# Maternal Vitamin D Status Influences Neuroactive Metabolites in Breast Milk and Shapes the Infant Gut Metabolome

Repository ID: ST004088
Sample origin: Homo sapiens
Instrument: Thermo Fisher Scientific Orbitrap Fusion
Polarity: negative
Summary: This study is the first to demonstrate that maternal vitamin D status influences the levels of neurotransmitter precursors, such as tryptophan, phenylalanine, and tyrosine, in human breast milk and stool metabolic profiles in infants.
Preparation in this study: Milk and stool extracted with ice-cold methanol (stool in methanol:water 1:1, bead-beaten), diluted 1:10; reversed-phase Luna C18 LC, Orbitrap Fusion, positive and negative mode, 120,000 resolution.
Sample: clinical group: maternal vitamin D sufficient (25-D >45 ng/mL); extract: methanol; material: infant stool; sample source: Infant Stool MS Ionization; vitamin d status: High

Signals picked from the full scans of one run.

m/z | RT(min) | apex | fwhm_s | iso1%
379.2487 | 18.06 | 2.2e4 | 22 | -
145.0506 | 18.11 | 3.7e4 | 4 | -
145.0506 | 18.13 | 3.9e4 | 5 | -
597.2350 | 18.13 | 3.1e4 | 9 | 36
117.0192 | 18.15 | 5.3e4 | 5 | -
301.2383 | 18.17 | 2.1e4 | 8 | 18
112.9855 | 18.19 | 7.9e4 | 9 | -
255.2330 | 18.20 | 5.3e4 | 8 | 17
188.0928 | 18.20 | 4.2e4 | 7 | 8
117.9286 | 18.20 | 3.6e4 | 30 | -
144.1030 | 18.20 | 2.4e4 | 8 | -
398.3273 | 18.20 | 1.9e4 | 8 | 27
443.1744 | 18.21 | 5.9e4 | 13 | 25
609.3639 | 18.22 | 3.6e4 | 17 | 38
362.9827 | 18.22 | 2.4e4 | 15 | -
117.0192 | 18.24 | 5.8e4 | 3 | -
302.1098 | 18.24 | 4.5e4 | 25 | -
595.3847 | 18.24 | 3.5e4 | 8 | 29
174.9561 | 18.26 | 5.9e4 | 44 | -
606.3360 | 18.28 | 2.1e4 | 7 | -
605.3327 | 18.31 | 6.1e4 | 10 | -
112.9855 | 18.33 | 7.8e4 | 4 | -
145.0506 | 18.33 | 4.4e4 | 10 | -
362.9830 | 18.34 | 2.3e4 | 8 | -
144.0666 | 18.35 | 6.8e4 | 5 | -
448.3067 | 18.35 | 3.8e4 | 8 | 32
286.1659 | 18.35 | 2.1e4 | 8 | -
362.9553 | 18.38 | 2.4e4 | 9 | -
144.9918 | 18.38 | 2.2e4 | 557 | -
117.0192 | 18.39 | 6.0e4 | 11 | -
240.0666 | 18.41 | 2.1e4 | 7 | -
144.0666 | 18.41 | 6.7e4 | 13 | -
343.2022 | 18.41 | 1.8e4 | 8 | -
146.9386 | 18.42 | 4.4e4 | 158 | -
323.2224 | 18.44 | 2.4e4 | 9 | -
188.0928 | 18.45 | 1.9e4 | 8 | -
281.2485 | 18.46 | 4.2e4 | 8 | 23
145.0506 | 18.46 | 4.1e4 | 6 | -
491.2861 | 18.46 | 2.0e4 | 9 | -
607.3483 | 18.47 | 1.1e5 | 10 | 35
333.2068 | 18.47 | 2.3e4 | 12 | 21
112.9855 | 18.50 | 8.0e4 | 7 | -
362.9828 | 18.50 | 2.6e4 | 20 | -
117.0192 | 18.52 | 5.8e4 | 8 | -
178.8430 | 18.52 | 2.5e4 | 232 | -
174.9561 | 18.53 | 5.9e4 | 15 | -
129.0557 | 18.59 | 8.8e4 | 250 | -
481.3170 | 18.59 | 7.8e4 | 8 | -
591.3533 | 18.59 | 2.9e4 | 9 | 36
471.2422 | 18.59 | 2.8e4 | 28 | -
593.3690 | 18.59 | 2.3e4 | 12 | -
362.9553 | 18.60 | 2.2e4 | 13 | -
145.0506 | 18.62 | 4.5e4 | 12 | -
174.9561 | 18.62 | 5.9e4 | 10 | -
482.3204 | 18.62 | 2.4e4 | 8 | -
372.2210 | 18.63 | 2.2e4 | 13 | -
519.2600 | 18.64 | 2.0e4 | 8 | 32
447.2598 | 18.65 | 2.1e4 | 7 | -
225.8973 | 18.65 | 2.0e4 | 123 | -
112.9855 | 18.65 | 8.5e4 | 12 | -
202.0713 | 18.65 | 2.0e4 | 3 | -
491.2862 | 18.69 | 6.2e4 | 8 | 28
467.2108 | 18.70 | 9.3e4 | 24 | 26
112.9855 | 18.72 | 7.8e4 | 2 | -
144.0666 | 18.72 | 6.9e4 | 11 | -
609.3640 | 18.72 | 5.4e4 | 9 | 38
117.0192 | 18.73 | 5.8e4 | 6 | -
375.2384 | 18.73 | 3.8e4 | 9 | 23
415.2634 | 18.75 | 3.3e4 | 9 | 26
362.9554 | 18.75 | 2.3e4 | 6 | -
429.1950 | 18.76 | 6.5e4 | 13 | -
362.9826 | 18.76 | 1.9e4 | 2 | -
145.0506 | 18.79 | 4.4e4 | 3 | -
445.1900 | 18.79 | 3.7e4 | 12 | -
112.9855 | 18.79 | 8.5e4 | 6 | -
443.1743 | 18.79 | 4.6e4 | 14 | -
362.9827 | 18.79 | 2.3e4 | 9 | -
146.9233 | 18.79 | 1.8e4 | 4 | -
144.0666 | 18.81 | 6.2e4 | 5 | -
172.9914 | 18.81 | 4.7e4 | 17 | -
307.8558 | 18.82 | 2.6e4 | 225 | -
362.9567 | 18.83 | 2.1e4 | 12 | -
257.1759 | 18.83 | 1.9e4 | 11 | -
309.1706 | 18.86 | 5.0e4 | 10 | 22
465.3221 | 18.87 | 5.4e4 | 9 | 30
112.9855 | 18.88 | 8.5e4 | 10 | -
144.0666 | 18.88 | 7.3e4 | 7 | -
145.0506 | 18.88 | 4.9e4 | 7 | -
115.9206 | 18.88 | 2.6e4 | 53 | -
362.9552 | 18.89 | 2.4e4 | 5 | -
241.1445 | 18.90 | 1.2e5 | 16 | 15
146.9233 | 18.91 | 2.1e4 | 14 | -
362.9827 | 18.92 | 2.3e4 | 21 | -
162.9824 | 18.95 | 4.5e4 | 546 | -
112.9855 | 18.96 | 8.7e4 | 4 | -
267.1239 | 18.98 | 1.8e4 | 8 | -
174.9561 | 18.98 | 5.9e4 | 36 | -
117.0192 | 19.00 | 6.2e4 | 4 | -
145.0506 | 19.01 | 4.5e4 | 8 | -
309.2070 | 19.04 | 1.9e4 | 11 | -
377.2330 | 19.05 | 3.4e4 | 15 | -
362.9554 | 19.05 | 2.0e4 | 4 | -
117.0192 | 19.07 | 5.7e4 | 5 | -
473.2755 | 19.08 | 4.4e4 | 13 | -
416.3209 | 19.08 | 1.8e4 | 9 | -
267.1140 | 19.10 | 6.2e4 | 8 | 19
415.3175 | 19.11 | 7.2e4 | 9 | -
438.2941 | 19.12 | 6.0e4 | 9 | 15
362.9555 | 19.13 | 2.4e4 | 10 | -
145.0506 | 19.14 | 3.9e4 | 6 | -
207.1390 | 19.15 | 8.3e4 | 14 | -
446.1934 | 19.15 | 2.4e4 | 11 | 18
435.2750 | 19.15 | 2.2e4 | 8 | -
112.9855 | 19.16 | 7.9e4 | 9 | -
328.2490 | 19.16 | 6.8e4 | 8 | 20
227.2017 | 19.16 | 6.7e4 | 8 | -
117.9286 | 19.18 | 4.3e4 | 46 | -
445.1900 | 19.19 | 9.8e4 | 14 | -
470.2298 | 19.19 | 4.6e4 | 24 | 19
411.1844 | 19.21 | 1.9e4 | 22 | -
309.1706 | 19.22 | 9.3e4 | 10 | -
587.2163 | 19.22 | 2.9e4 | 19 | 31
362.9829 | 19.22 | 2.6e4 | 6 | -
293.1047 | 19.24 | 9.9e4 | 22 | 6
407.3276 | 19.24 | 1.8e4 | 8 | 27
145.0506 | 19.26 | 3.9e4 | 8 | -
112.9855 | 19.26 | 8.3e4 | 9 | -
293.6064 | 19.26 | 3.1e4 | 19 | -
144.0666 | 19.29 | 6.7e4 | 26 | -
117.0192 | 19.29 | 5.7e4 | 17 | -
115.9206 | 19.29 | 2.8e4 | 43 | -
145.0506 | 19.30 | 3.6e4 | 4 | -
507.2236 | 19.31 | 2.6e4 | 9 | 35
283.2642 | 19.31 | 2.2e4 | 9 | -
146.9233 | 19.33 | 2.0e4 | 32 | -
353.2330 | 19.34 | 6.1e4 | 11 | 22
362.9824 | 19.35 | 2.3e4 | 12 | -
176.8433 | 19.36 | 2.9e4 | 231 | -
112.9855 | 19.37 | 8.1e4 | 6 | -
362.9828 | 19.37 | 2.4e4 | 15 | -
360.2575 | 19.37 | 4.1e4 | 11 | 22
362.9556 | 19.37 | 2.2e4 | 16 | -
309.2070 | 19.37 | 1.8e4 | 17 | -
202.0715 | 19.40 | 1.8e4 | 4 | -
117.0192 | 19.40 | 5.5e4 | 9 | -
174.9561 | 19.40 | 5.3e4 | 5 | -
145.0506 | 19.40 | 3.7e4 | 3 | -
595.2557 | 19.40 | 2.5e4 | 10 | 44
595.3847 | 19.41 | 2.0e4 | 8 | 39
112.9855 | 19.50 | 8.4e4 | 6 | -
410.2213 | 19.50 | 6.9e4 | 11 | 26
337.2382 | 19.51 | 7.7e4 | 10 | 22
492.1807 | 19.51 | 4.1e4 | 11 | 33
192.9288 | 19.51 | 3.4e4 | 88 | -
362.9570 | 19.51 | 1.9e4 | 9 | -
488.2403 | 19.52 | 2.5e4 | 14 | -
145.0506 | 19.54 | 3.8e4 | 9 | -
374.2371 | 19.54 | 1.8e4 | 15 | 35
112.9855 | 19.54 | 8.5e4 | 6 | -
487.2370 | 19.54 | 7.7e4 | 17 | -
313.2383 | 19.54 | 3.9e4 | 10 | -
357.2068 | 19.54 | 2.7e4 | 13 | 26
117.0192 | 19.55 | 5.5e4 | 3 | -
362.9828 | 19.56 | 2.1e4 | 14 | -
144.0666 | 19.57 | 6.4e4 | 3 | -
473.2754 | 19.58 | 2.7e4 | 10 | 28
609.3639 | 19.59 | 1.8e4 | 11 | 35
431.1838 | 19.61 | 3.9e4 | 8 | 21
145.0506 | 19.61 | 3.8e4 | 4 | -
192.9288 | 19.63 | 3.0e4 | 75 | -
511.2735 | 19.63 | 2.2e4 | 25 | 35
279.6141 | 19.63 | 2.0e4 | 210 | -
361.2382 | 19.64 | 2.5e4 | 25 | -
531.2998 | 19.64 | 2.4e4 | 21 | -
112.9855 | 19.65 | 8.8e4 | 9 | -
333.2069 | 19.65 | 8.4e4 | 10 | -
239.1289 | 19.65 | 2.3e4 | 12 | -
424.2467 | 19.65 | 1.9e4 | 9 | -
117.9286 | 19.66 | 4.1e4 | 7 | 11
146.9233 | 19.66 | 1.8e4 | 6 | -
174.9561 | 19.67 | 5.8e4 | 51 | -
145.0506 | 19.67 | 3.8e4 | 2 | -
362.9556 | 19.67 | 2.4e4 | 9 | -
144.0666 | 19.69 | 6.6e4 | 15 | -
145.0506 | 19.70 | 3.8e4 | 2 | -
117.0192 | 19.71 | 5.2e4 | 4 | -
457.1536 | 19.73 | 1.8e4 | 21 | -
121.0294 | 19.74 | 2.5e4 | 210 | -
146.9233 | 19.74 | 2.2e4 | 14 | -
495.3328 | 19.74 | 1.8e4 | 17 | -
593.3690 | 19.75 | 7.7e4 | 9 | 40
512.2995 | 19.75 | 3.0e4 | 10 | 25
362.9828 | 19.75 | 2.5e4 | 8 | -
351.2173 | 19.75 | 2.1e4 | 20 | -
117.9286 | 19.78 | 4.2e4 | 7 | -
383.3276 | 19.78 | 3.9e4 | 9 | 28
146.9386 | 19.80 | 4.7e4 | 84 | -
445.1900 | 19.81 | 6.1e4 | 14 | 25
112.9855 | 19.82 | 8.7e4 | 7 | -
117.0192 | 19.82 | 5.3e4 | 3 | -
